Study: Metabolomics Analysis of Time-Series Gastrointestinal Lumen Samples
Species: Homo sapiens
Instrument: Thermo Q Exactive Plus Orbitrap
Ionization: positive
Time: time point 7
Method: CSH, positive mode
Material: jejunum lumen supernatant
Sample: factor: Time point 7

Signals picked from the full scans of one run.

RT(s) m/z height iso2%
762 247.1672 1.3e5 -
762 446.8894 1.1e5 -
762 214.0543 1.1e5 -
762 258.0986 5.5e5 -
762 187.0582 5.0e5 -
762 692.9208 3.7e5 -
762 760.9078 3.1e5 -
762 132.1388 1.3e5 -
762 260.0947 1.0e5 -
763 284.9945 6.3e5 -
763 488.9576 6.2e5 -
763 420.9700 5.4e5 -
763 556.9453 5.1e5 -
763 624.9329 4.8e5 -
763 173.0791 3.8e5 -
763 140.0687 2.7e5 -
763 672.8555 2.5e5 -
763 808.8313 2.4e5 -
763 740.8434 2.4e5 -
763 604.8684 2.2e5 -
763 160.1815 1.8e5 -
763 156.0428 1.0e5 -
763 238.0685 9.7e4 -
763 128.9540 6.2e5 -
763 214.1448 5.3e5 -
763 264.9296 4.1e5 -
763 468.8923 3.6e5 -
763 536.8802 2.9e5 -
763 400.9049 2.8e5 -
763 138.1283 2.7e5 -
763 332.9173 2.2e5 -
763 258.1507 2.0e5 -
764 172.2067 4.6e5 -
764 274.2752 2.1e5 -
764 197.1682 1.1e5 -
764 220.1682 1.5e5 -
764 196.2210 1.0e5 -
765 744.8546 4.2e5 -
765 676.8671 4.1e5 -
765 556.8627 1.9e5 -
765 854.8298 1.7e5 -
765 760.8274 1.3e5 -
765 718.8529 1.0e5 -
765 670.8498 1.0e5 -
765 158.0198 1.0e5 -
765 135.1020 5.6e5 -
765 186.2225 2.0e5 -
765 786.8416 1.6e5 -
765 598.8505 1.3e5 -
766 198.1944 1.2e5 -
766 214.1130 1.6e5 -
767 214.9576 1.8e5 -
767 213.2286 1.8e5 -
767 252.0468 3.1e5 -
767 466.8870 2.0e5 -
767 602.8623 1.7e5 -
768 135.1021 5.5e5 -
768 560.8735 9.8e4 -
769 534.8748 2.2e5 -
769 214.0644 1.5e5 -
769 440.8710 1.0e5 -
770 198.1774 2.3e5 -
771 164.9212 1.3e5 -
771 151.0971 1.8e5 -
771 492.8860 1.7e5 -
771 214.0679 1.5e5 -
772 214.1510 2.9e5 -
